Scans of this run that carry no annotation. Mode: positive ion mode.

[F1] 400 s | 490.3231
mz           Rel. Int.
-------------------------
210.0666     61
215.9217     61
216.9816     62
220.9308     72
264.0239     61
286.1802     100
288.9239     84
304.1868     75
324.1422     67
393.2183     61
398.1308     92
428.1394     62
448.1664     74
488.3835     64

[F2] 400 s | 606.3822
mz           Rel. Int.
-------------------------
243.0513     53
270.9794     52
315.1090     53
400.9130     51
437.1590     51
437.3171     53
458.2876     100
464.1813     88
495.7423     55
531.3192     56
534.3045     51
535.8420     53
570.3403     67
604.4450     99

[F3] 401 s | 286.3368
mz           Rel. Int.
-------------------------
119.0859     37
144.0984     37
145.1251     43
220.9332     67
222.9018     37
239.0747     37
243.0729     40
259.0227     36
259.1317     44
263.1483     41
265.1795     35
266.1396     36
279.7334     35
284.3006     100

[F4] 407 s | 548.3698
mz           Rel. Int.
-------------------------
194.0759     35
308.1472     57
324.1418     25
325.1527     13
344.2150     29
360.2131     18
361.2168     16
362.2202     11
380.1688     16
458.2884     30
474.2856     17
476.2949     19
477.2929     19
546.3009     100

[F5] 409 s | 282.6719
mz           Rel. Int.
-------------------------
95.0903      40
128.0072     34
128.9872     44
138.0207     69
153.0208     39
169.0087     34
198.0595     36
199.1053     55
217.1217     34
234.1121     40
238.1272     39
247.1337     39
268.0871     35
274.1409     100

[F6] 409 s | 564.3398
mz           Rel. Int.
-------------------------
97.0624      65
228.0515     74
228.0739     66
294.1118     68
316.1829     55
340.1769     96
341.1790     61
358.1867     100
378.1940     90
441.1571     63
511.2713     61
557.2828     60
557.7880     59
562.2908     66

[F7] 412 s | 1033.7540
mz           Rel. Int.
-------------------------
207.1750     3
276.2309     4
300.1444     6
302.1584     8
508.3266     100
509.3304     30
510.3300     6
526.3366     14
527.3391     4
548.3168     2
1015.6431    3

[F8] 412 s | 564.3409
mz           Rel. Int.
-------------------------
154.0150     100
160.0397     39
172.0283     64
228.0566     37
271.1400     36
286.0982     34
293.1171     37
342.1902     43
358.2481     38
360.1263     37
374.2390     36
384.2162     34
436.2325     37
541.2920     36

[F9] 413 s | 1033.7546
mz           Rel. Int.
-------------------------
207.1762     6
276.2317     5
300.1411     11
302.1643     7
304.2281     3
508.3265     100
508.4005     6
509.3286     43
510.3334     8
526.3405     13
527.3483     5
528.3419     3
548.3237     4
1015.6477    6

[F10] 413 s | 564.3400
mz           Rel. Int.
-------------------------
154.0169     29
210.0378     55
276.0976     33
322.1704     40
340.1798     100
358.1904     49
359.1918     37
360.6856     30
376.0507     27
378.1414     28
378.1942     38
379.2024     28
396.2016     47
510.2769     34

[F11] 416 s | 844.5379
mz           Rel. Int.
-------------------------
271.0479     5
382.1993     5
385.2082     5
492.2475     5
498.2777     43
499.2809     19
548.3190     15
564.2891     10
567.3163     5
570.2162     6
570.3001     100
571.3038     25
572.3019     8
638.2711     6

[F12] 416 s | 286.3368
mz           Rel. Int.
-------------------------
229.2088     40
242.1521     54
248.1313     45
284.2989     32
284.3268     100

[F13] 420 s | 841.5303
mz           Rel. Int.
-------------------------
196.2042     11
384.2066     22
385.2082     15
402.1407     10
468.8745     11
498.2770     49
499.2824     25
548.3167     22
564.2848     26
570.3016     100
571.3012     36
572.3028     10
658.4612     9
837.4714     9

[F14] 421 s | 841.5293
mz           Rel. Int.
-------------------------
255.1804     11
302.8344     12
384.2126     43
413.8518     11
424.1278     11
498.2747     56
499.2734     29
548.3170     27
564.2842     16
570.2994     100
571.3075     31
572.2961     23
677.2526     12
706.2722     13

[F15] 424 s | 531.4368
mz           Rel. Int.
-------------------------
180.1842     9
183.0306     12
183.1194     10
300.1413     16
332.8883     8
420.0855     9
422.3032     10
424.1371     8
466.6707     10
510.3315     100
511.3327     35
512.3430     9
520.0161     8
528.2991     10

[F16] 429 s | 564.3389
mz           Rel. Int.
-------------------------
226.9532     28
245.8829     21
246.0733     19
322.1624     25
322.2033     19
338.1309     30
360.1893     32
362.9272     19
394.1433     26
458.9783     18
508.9179     20
515.0870     19
532.7695     20
562.2985     100

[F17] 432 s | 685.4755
mz           Rel. Int.
-------------------------
147.0616     42
150.9825     42
185.0802     44
214.9258     40
365.3645     49
379.1947     52
429.1598     78
460.8050     41
464.1131     40
497.3034     100
498.3145     42
507.3614     49
622.2679     41
625.2352     44

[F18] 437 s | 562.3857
mz           Rel. Int.
-------------------------
194.0796     46
266.1036     25
308.1506     100
308.2017     24
339.8523     26
344.2158     62
345.2127     26
350.8505     29
362.2386     25
373.4456     26
394.1787     60
420.8120     25
458.2936     43
476.2967     71

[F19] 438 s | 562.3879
mz           Rel. Int.
-------------------------
194.0779     55
288.9190     45
308.1444     100
322.1661     27
338.1551     38
344.2181     56
345.2206     34
394.1804     53
458.2808     79
472.3099     35
476.2967     70
477.2945     48
490.3048     30
544.3152     42

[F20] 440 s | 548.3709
mz           Rel. Int.
-------------------------
194.0811     100
224.9444     24
288.8867     28
308.1460     81
310.1543     29
324.1394     29
344.2183     60
345.2275     29
362.2400     27
380.1627     49
422.2257     27
458.2885     31
476.2975     37
477.3057     33

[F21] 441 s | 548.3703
mz           Rel. Int.
-------------------------
194.0763     60
256.0841     29
288.2173     29
308.1483     100
344.2177     64
345.2230     59
362.2293     39
380.1634     60
406.1876     44
458.2835     33
476.2956     70
489.2450     28
491.3072     32
530.3051     32

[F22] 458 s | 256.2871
mz           Rel. Int.
-------------------------
102.0903     88
117.1112     78
121.1052     88
123.0798     63
129.8808     100
174.8822     84
177.1713     66
192.9177     79
195.9061     69
207.1804     63
213.9304     84
219.2119     85
237.1866     70
240.2759     88

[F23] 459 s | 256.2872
mz           Rel. Int.
-------------------------
122.0775     84
150.1033     100
153.1246     84
158.9613     80
168.9206     73
171.8951     91
198.0290     82
207.1807     75
208.9001     95
213.9203     65
233.1576     80
233.9058     91
249.2770     93

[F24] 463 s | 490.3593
mz           Rel. Int.
-------------------------
165.1217     24
169.0755     31
176.0691     54
226.9485     35
266.1348     100
272.9283     27
288.9217     52
322.1563     37
409.3102     27
424.8932     29
452.1387     26
483.1456     27
483.7932     25
487.3540     43

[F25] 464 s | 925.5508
mz           Rel. Int.
-------------------------
227.9299     11
389.0104     11
489.2626     12
490.2623     12
490.3050     17
586.7621     12
669.2697     19
767.3883     23
819.6522     11
891.4428     12
892.4532     11
922.0086     100
923.0214     29
924.0426     16

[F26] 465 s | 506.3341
mz           Rel. Int.
-------------------------
245.0903     70
270.9854     78
306.1333     75
317.1819     70
378.7559     75
439.9461     70
450.3251     100
474.8007     62
481.2489     60
499.4480     95
503.2355     67
504.3141     88
504.7948     77

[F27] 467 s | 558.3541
mz           Rel. Int.
-------------------------
166.8243     6
169.0848     7
169.2130     6
176.0695     11
220.9333     7
266.1348     35
267.1394     8
288.1602     6
288.9240     8
322.1627     6
448.1157     6
490.3124     100
491.3139     20
510.2788     6

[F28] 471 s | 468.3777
mz           Rel. Int.
-------------------------
97.1019      6
129.0907     5
140.0730     5
147.1194     5
242.1360     8
243.1378     5
244.1585     6
276.2318     10
353.2718     8
412.2914     5
450.3198     100
451.3253     46
452.3239     8
466.5338     24

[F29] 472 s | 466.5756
mz           Rel. Int.
-------------------------
138.0945     9
149.1296     6
179.1797     7
244.1537     9
276.2262     8
287.9912     6
323.8805     6
330.9309     8
353.2625     6
401.1714     7
418.1548     8
450.3202     100
451.3221     32
460.7146     9

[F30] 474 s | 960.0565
mz           Rel. Int.
-------------------------
176.0680     10
226.9505     10
270.9729     10
294.9359     10
330.1352     10
333.2195     10
346.8888     11
389.0112     10
490.3141     100
491.3166     35
836.0411     10
849.7863     12
906.7204     11
918.8776     14

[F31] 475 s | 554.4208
mz           Rel. Int.
-------------------------
109.1001     4
114.0549     5
207.2127     2
217.1957     2
300.1419     6
302.1616     4
304.2577     3
305.2645     3
352.2052     2
490.3149     3
536.3577     100
537.3614     38
538.3638     11
539.3676     4

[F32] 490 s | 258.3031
mz           Rel. Int.
-------------------------
98.9600      55
121.1034     52
144.0507     54
178.9934     51
179.9932     55
194.0391     91
199.1255     78
218.9147     58
233.8958     55
239.2625     58
240.3040     52
253.9807     51
254.9235     68
256.2660     100

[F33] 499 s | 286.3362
mz           Rel. Int.
-------------------------
111.1128     25
133.9909     24
146.1194     25
205.1691     39
210.1071     22
216.9259     25
220.1296     30
220.9346     100
234.9419     27
242.8900     33
268.2955     19
284.2967     19

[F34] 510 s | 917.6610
mz           Rel. Int.
-------------------------
182.8560     57
232.9360     64
424.9132     59
426.9010     70
573.2458     100
677.9711     62
691.4980     66
778.7900     59
789.9865     92
798.8776     58
807.6594     70
836.6859     58
855.7781     58
871.4865     85

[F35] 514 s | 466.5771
mz           Rel. Int.
-------------------------
99.1182      72
134.0232     77
142.1226     66
197.8863     75
226.9467     100
252.8846     78
254.9458     72
294.9394     66
300.7366     81
304.1838     70
320.1063     66
330.9143     72
423.3518     70
425.1644     70

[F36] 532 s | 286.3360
mz           Rel. Int.
-------------------------
81.0195      3
109.1101     3
131.0379     3
144.1128     4
144.1462     4
172.8488     3
220.9366     5
227.2578     3
231.0112     3
243.2312     3
249.8807     4
278.9751     3
284.1442     3
284.2929     100

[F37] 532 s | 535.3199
mz           Rel. Int.
-------------------------
167.0123     31
250.1072     30
282.2654     28
395.2413     29
424.2815     28
434.2407     28
435.2550     47
447.2204     100
448.2226     56
461.2364     29
462.2507     36
506.2276     35
507.2730     52
533.3270     28

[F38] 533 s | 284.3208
mz           Rel. Int.
-------------------------
74.9489      45
96.0752      46
103.0904     44
115.0191     36
134.9464     47
148.0116     40
179.1801     42
199.1651     44
216.9320     42
221.8990     47
222.9854     37
242.9275     39
268.2924     49
282.2845     100

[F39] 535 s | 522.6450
mz           Rel. Int.
-------------------------
99.1186      91
164.1035     84
182.9613     65
202.9124     100
207.0494     75
270.3180     71
320.8656     64
367.0787     76
411.8680     64
416.0546     64
442.8076     78
459.1879     82
508.3441     80

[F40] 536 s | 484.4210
mz           Rel. Int.
-------------------------
166.1624     27
234.1441     100
288.9172     43
347.8133     31
350.8857     64
415.3329     28
419.0725     29
419.2029     29
434.0866     28
455.7661     28
481.8098     38
482.2850     51
482.5509     36
482.8024     54

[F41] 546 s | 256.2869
mz           Rel. Int.
-------------------------
120.9850     86
122.9829     85
125.0996     81
129.9673     71
135.0901     71
158.1746     76
166.0850     85
172.1771     93
177.1240     75
183.8450     75
197.0792     90
238.2495     100
238.8749     88
243.8805     86

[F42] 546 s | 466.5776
mz           Rel. Int.
-------------------------
167.1794     74
226.9460     51
242.2857     46
262.9258     100
357.2168     60
362.3769     52
365.1529     48
387.0747     55
405.1864     55
412.8373     47
419.1693     72
430.2890     46
449.0940     68
464.0744     54

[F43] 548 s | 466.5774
mz           Rel. Int.
-------------------------
95.9892      69
241.2054     44
242.2853     100
262.9221     38
297.2401     41
329.2712     49
359.2087     41
431.8033     38
451.3227     42
460.1721     54
463.3280     43
464.4767     40

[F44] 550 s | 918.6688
mz           Rel. Int.
-------------------------
200.9548     59
226.9520     49
430.9146     53
462.8098     51
519.1909     50
545.2531     86
561.3690     50
594.3018     58
605.2758     100
677.9681     51
823.8515     57
871.2972     51
885.5384     53
887.2535     57

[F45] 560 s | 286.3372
mz           Rel. Int.
-------------------------
115.0723     26
128.1496     29
136.1534     22
161.9764     25
220.9342     72
227.8823     23
238.9487     21
239.0994     26
250.1136     31
284.2943     100
284.3289     36

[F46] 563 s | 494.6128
mz           Rel. Int.
-------------------------
220.9308     29
226.9497     100
242.2826     39
244.9280     18
288.9194     50
374.7882     19
385.2235     19
442.7927     19
444.0625     22
450.9539     24
456.0097     22
471.7955     24
491.7697     21
492.5400     31

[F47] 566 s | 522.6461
mz           Rel. Int.
-------------------------
226.9498     72
270.0780     46
270.3139     100
271.3156     63
274.2738     45
318.1849     46
320.8593     69
333.0835     47
336.7509     54
353.0709     48
388.8553     78
508.3270     68
520.5813     91
520.8137     48

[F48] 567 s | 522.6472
mz           Rel. Int.
-------------------------
184.9062     53
202.1041     44
270.3126     100
271.3224     50
288.9282     57
385.8329     51
388.8492     67
389.2137     41
399.2777     51
519.3481     52
519.8562     50
520.4974     52
520.5753     66
521.1346     43

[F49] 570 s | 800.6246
mz           Rel. Int.
-------------------------
226.9500     69
263.1215     45
351.2785     43
356.8542     41
392.8775     57
492.8734     54
592.8334     43
593.8152     42
600.8385     53
624.5092     93
625.5220     100
648.8386     49
678.7645     42
758.7960     41

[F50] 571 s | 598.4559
mz           Rel. Int.
-------------------------
210.1006     57
214.1496     49
226.9504     100
235.1485     41
389.8071     39
412.1608     51
413.2928     41
430.9217     64
475.3120     39
532.8732     39
595.3910     57
595.9231     67
596.0533     42
596.4280     43

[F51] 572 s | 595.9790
mz           Rel. Int.
-------------------------
177.1048     73
202.8972     80
203.1155     77
216.9252     80
220.9356     100
235.1363     86
288.9132     84
330.2390     86
332.8915     66
346.7938     66
362.9251     71
395.8932     80
531.8171     79
567.8652     75

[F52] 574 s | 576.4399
mz           Rel. Int.
-------------------------
98.9200      36
133.0820     34
158.9647     34
216.1607     40
226.9463     52
341.3463     35
357.9001     33
424.8828     48
442.8701     46
540.8453     32
566.3956     54
573.9042     44
574.4094     100
574.9001     60

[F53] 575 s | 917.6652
mz           Rel. Int.
-------------------------
90.9770      31
226.9529     62
322.9203     35
323.2638     29
492.3919     29
545.2523     47
574.7858     25
605.2748     100
606.2740     64
642.9213     26
709.8263     25
789.9877     34
853.5986     26
893.5576     26

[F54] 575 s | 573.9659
mz           Rel. Int.
-------------------------
226.9481     88
234.8982     44
238.9569     72
246.1877     50
250.1126     52
265.9569     43
346.7873     42
371.1600     70
377.9113     48
402.2896     100
507.1670     46
531.1240     41
541.3637     42
565.9032     57

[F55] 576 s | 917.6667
mz           Rel. Int.
-------------------------
226.9476     100
290.9051     23
362.9306     24
446.8928     24
545.2526     43
546.2520     26
573.2445     23
605.2745     76
606.2766     89
721.8265     25
777.7977     23
853.6965     23
885.5379     31
899.8077     25

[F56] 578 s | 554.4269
mz           Rel. Int.
-------------------------
134.0179     56
177.1125     69
264.1230     56
331.1759     63
346.7946     69
362.9209     64
385.2349     59
441.3571     72
474.9514     59
484.8256     61
491.4383     65
518.8356     64
543.3702     72
552.3978     100

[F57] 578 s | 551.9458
mz           Rel. Int.
-------------------------
133.0865     89
188.1021     66
223.1476     69
268.9542     59
282.9065     66
299.1154     72
417.2545     62
417.7455     81
495.7889     62
508.5385     94
510.4745     66
542.8786     100
544.3866     95
549.3180     64

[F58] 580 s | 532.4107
mz           Rel. Int.
-------------------------
117.1042     62
158.9616     71
200.9680     61
226.9510     91
254.1472     57
263.1338     51
314.2493     58
336.2613     51
395.7367     57
423.3777     57
521.3688     81
521.8723     100
522.3701     62
530.3809     65

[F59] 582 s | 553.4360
mz           Rel. Int.
-------------------------
161.1231     33
203.1122     31
214.1550     34
240.2688     30
272.7038     34
301.7089     37
379.9484     35
418.8653     29
529.4872     29
550.6237     50
551.1208     34
551.3475     50
551.3892     100
551.8343     33

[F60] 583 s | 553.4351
mz           Rel. Int.
-------------------------
115.1121     73
173.1487     73
254.1472     57
272.1977     57
288.9192     69
353.9084     57
414.8669     55
421.3083     56
463.8185     51
492.5410     54
511.2158     59
550.6376     100
551.3235     86
551.6255     61

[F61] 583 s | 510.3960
mz           Rel. Int.
-------------------------
177.1054     15
265.1553     14
282.0732     13
285.9703     14
288.9175     16
373.7171     13
376.9517     13
384.7344     18
388.8203     14
434.4725     16
439.8108     25
440.1447     14
508.5767     100
508.7754     20

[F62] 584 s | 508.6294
mz           Rel. Int.
-------------------------
166.0865     78
232.1273     71
256.2964     67
270.3131     58
294.0973     58
362.7307     100
371.1584     68
372.1605     61
373.2176     78
381.4003     62
437.8431     57
441.9000     57
505.3501     71
505.3876     57

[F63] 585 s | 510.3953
mz           Rel. Int.
-------------------------
226.9554     19
256.3088     10
288.9154     13
295.2549     9
301.1416     8
306.8922     7
329.2510     7
373.2062     8
374.2206     7
385.3586     13
442.8721     10
507.8745     10
508.2788     8
508.5781     100

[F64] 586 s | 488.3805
mz           Rel. Int.
-------------------------
158.9727     77
218.9190     73
226.9509     72
265.2781     76
336.2645     77
353.9230     84
361.7038     70
424.1761     80
477.3470     73
478.3389     72
485.3455     100
485.4114     70
485.8456     69
486.8067     75

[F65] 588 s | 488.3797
mz           Rel. Int.
-------------------------
166.0837     49
210.1183     67
232.1331     54
254.1406     100
276.1517     58
351.7027     49
352.8957     79
377.7979     58
452.8010     54
477.3429     45
485.8545     75
486.0475     47
486.4978     48
486.8683     58

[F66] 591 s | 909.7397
mz           Rel. Int.
-------------------------
226.9527     100
294.9382     32
362.9249     57
404.2386     31
430.9141     50
498.9327     48
522.5943     34
566.8868     34
634.8751     82
702.8590     37
705.2980     31
717.8953     34
770.8510     56
838.8550     45

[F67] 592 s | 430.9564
mz           Rel. Int.
-------------------------
106.0812     6
109.1010     7
158.9646     22
184.8884     10
226.9493     100
226.9983     6
228.9454     6
252.9112     6
320.8563     7
320.8806     7
385.1479     6
396.0620     6
428.2251     7
428.7213     6

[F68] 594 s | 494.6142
mz           Rel. Int.
-------------------------
117.0890     12
158.9647     19
226.9511     100
242.2837     28
288.9210     22
294.9350     17
310.8293     14
350.8672     11
378.8741     12
415.0530     12
463.2825     12
464.4612     12
492.4478     19
492.5449     44

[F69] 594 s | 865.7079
mz           Rel. Int.
-------------------------
226.9497     100
252.8826     37
286.9772     45
314.1361     35
416.2621     44
471.1240     36
490.8504     38
526.9433     37
592.8148     36
611.4696     63
712.3978     38
728.7797     38
785.7417     38
862.9240     40

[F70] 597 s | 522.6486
mz           Rel. Int.
-------------------------
199.1048     40
258.7140     41
270.3146     100
288.9228     71
321.6873     40
322.8877     50
389.8511     41
399.9295     40
446.4048     41
457.8763     45
486.7419     46
498.9084     42
520.3100     44
520.5704     83

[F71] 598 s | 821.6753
mz           Rel. Int.
-------------------------
226.9515     100
294.9375     42
298.9222     45
346.0236     44
362.9182     46
397.1602     47
415.7754     47
439.2059     48
458.8134     48
482.2910     52
581.4643     44
592.7379     61
735.4594     54
817.9747     44

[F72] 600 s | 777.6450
mz           Rel. Int.
-------------------------
158.9581     32
183.0435     34
226.9510     100
226.9778     39
230.9224     34
285.3383     40
288.9140     36
300.2935     33
336.9371     35
523.6104     38
544.9762     33
645.0366     34
645.5724     42
775.8933     43

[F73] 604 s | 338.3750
mz           Rel. Int.
-------------------------
99.1178      16
109.0979     22
125.0921     18
142.1233     33
156.1377     22
166.1685     14
184.1650     13
240.2282     17
254.2451     19
282.2798     19
296.2937     14
321.3146     100
322.3154     37
336.3415     14

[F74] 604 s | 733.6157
mz           Rel. Int.
-------------------------
226.9520     100
362.9359     40
363.9445     63
430.9174     94
462.8631     49
478.5309     43
488.8598     45
498.8903     49
501.5294     42
509.4129     49
566.9058     48
663.4258     57
703.8774     54
730.5621     40

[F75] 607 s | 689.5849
mz           Rel. Int.
-------------------------
158.9603     65
226.9522     79
266.7129     76
367.8729     55
419.1948     85
420.8824     64
422.9002     56
436.3451     53
510.8601     61
542.7521     69
631.7512     65
686.9374     67
687.3286     83
687.3733     100

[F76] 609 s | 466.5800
mz           Rel. Int.
-------------------------
158.9641     62
226.1327     38
226.9534     100
240.2654     43
242.2932     98
265.9691     48
327.2755     48
329.2405     45
381.2680     39
400.8051     38
430.9164     48
442.1467     43
464.3022     30

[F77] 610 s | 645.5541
mz           Rel. Int.
-------------------------
63.0870      65
158.9653     48
174.9338     48
226.9474     100
237.9727     61
243.9346     69
288.9222     67
320.8627     51
374.8793     59
442.8665     64
576.3738     55
611.4254     55
643.3734     55
643.4238     49

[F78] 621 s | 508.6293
mz           Rel. Int.
-------------------------
158.9603     42
184.8867     40
226.9507     78
248.9770     43
256.2660     100
270.3163     40
284.2951     47
289.9211     69
403.8187     46
408.3663     54
430.9164     49
439.1562     68
440.1518     38
505.3382     48

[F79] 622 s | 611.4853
mz           Rel. Int.
-------------------------
158.9652     94
172.1209     58
226.9425     100
289.2368     59
336.9295     59
353.9754     58
378.8985     87
430.9225     94
472.9119     61
546.3973     62
581.7083     58
608.5317     58
609.4555     99
609.8427     64

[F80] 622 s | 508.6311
mz           Rel. Int.
-------------------------
190.9010     48
226.9520     52
252.2722     54
254.2992     57
256.3088     49
270.3245     100
282.3235     54
285.8152     56
308.8768     65
335.1779     52
395.7767     51
475.8178     65
497.0511     61
506.5733     51

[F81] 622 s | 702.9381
mz           Rel. Int.
-------------------------
158.9624     15
210.0189     9
226.9510     100
294.9387     11
344.2263     10
362.9246     22
430.9140     60
432.9108     9
497.8944     10
498.9015     16
566.8774     12
618.4464     10
698.9805     17
701.3923     11

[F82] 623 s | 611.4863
mz           Rel. Int.
-------------------------
173.1480     77
226.9555     86
306.8921     74
317.2182     75
331.2427     89
337.9222     85
339.0976     77
501.7681     72
570.9952     75
577.3851     77
608.7482     89
608.9432     100
609.4467     85
609.7407     74

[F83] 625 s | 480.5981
mz           Rel. Int.
-------------------------
113.1174     100
216.9184     83
228.2642     75
256.2954     81
268.0847     83
284.8222     77
320.8591     77
336.7704     100
375.1896     73
450.2361     90
464.5188     75
477.9580     92
478.8286     90

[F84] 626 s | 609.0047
mz           Rel. Int.
-------------------------
132.9913     57
185.1320     60
214.1545     62
226.9539     71
252.8751     100
254.2853     56
336.9272     81
352.9299     53
382.2496     51
390.9596     55
403.0610     52
472.9013     53
577.8481     56
600.6238     55

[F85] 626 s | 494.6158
mz           Rel. Int.
-------------------------
123.1139     7
144.0729     8
158.9620     12
226.9498     100
244.8481     7
268.8934     7
270.3195     8
271.9300     8
294.9426     16
362.9241     16
373.2149     9
381.3002     8
430.9170     9
492.5520     19

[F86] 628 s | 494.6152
mz           Rel. Int.
-------------------------
158.9656     18
226.9517     100
270.2435     11
270.3056     12
288.9245     16
294.9383     18
308.9333     14
318.8723     11
362.9271     27
427.1558     14
482.7176     13
491.2680     11
491.8257     13
492.5433     12

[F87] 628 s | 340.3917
mz           Rel. Int.
-------------------------
135.0004     100
163.1445     60
216.0571     49
241.2065     51
294.8578     44
338.3361     76

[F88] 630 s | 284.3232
mz           Rel. Int.
-------------------------
174.8386     84
183.9969     78
237.1837     70
262.8940     78
265.1737     74
282.0855     100

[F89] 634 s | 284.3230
mz           Rel. Int.
-------------------------
134.1741     66
181.1952     73
210.8790     66
218.1101     77
218.9129     61
223.1318     61
239.1220     61
243.1454     63
260.8238     100
261.8886     63
262.8622     77
265.1741     61
268.3073     66
281.7484     75

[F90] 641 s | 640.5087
mz           Rel. Int.
-------------------------
132.9892     84
200.9528     81
214.1566     66
226.9545     100
242.9249     76
362.9222     76
363.9313     73
372.1586     76
501.5671     66
557.1044     64
561.5331     73
608.7476     87
637.4492     81
638.4658     98

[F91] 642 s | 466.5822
mz           Rel. Int.
-------------------------
64.9528      56
125.9856     59
185.8857     60
222.2254     65
226.9553     71
239.1397     57
400.1978     75
400.8056     44
422.3524     68
429.2389     73
463.2916     52
463.7818     100

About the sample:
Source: Cyanobacteria
MS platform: maXis
Preparation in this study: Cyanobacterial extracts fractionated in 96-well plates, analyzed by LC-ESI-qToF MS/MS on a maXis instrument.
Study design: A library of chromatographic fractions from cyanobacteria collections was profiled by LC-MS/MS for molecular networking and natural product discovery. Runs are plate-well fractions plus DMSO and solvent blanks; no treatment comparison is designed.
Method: LC-ESI-qToF MS/MS, maXis
Dataset: Cyanobacteria
Accession: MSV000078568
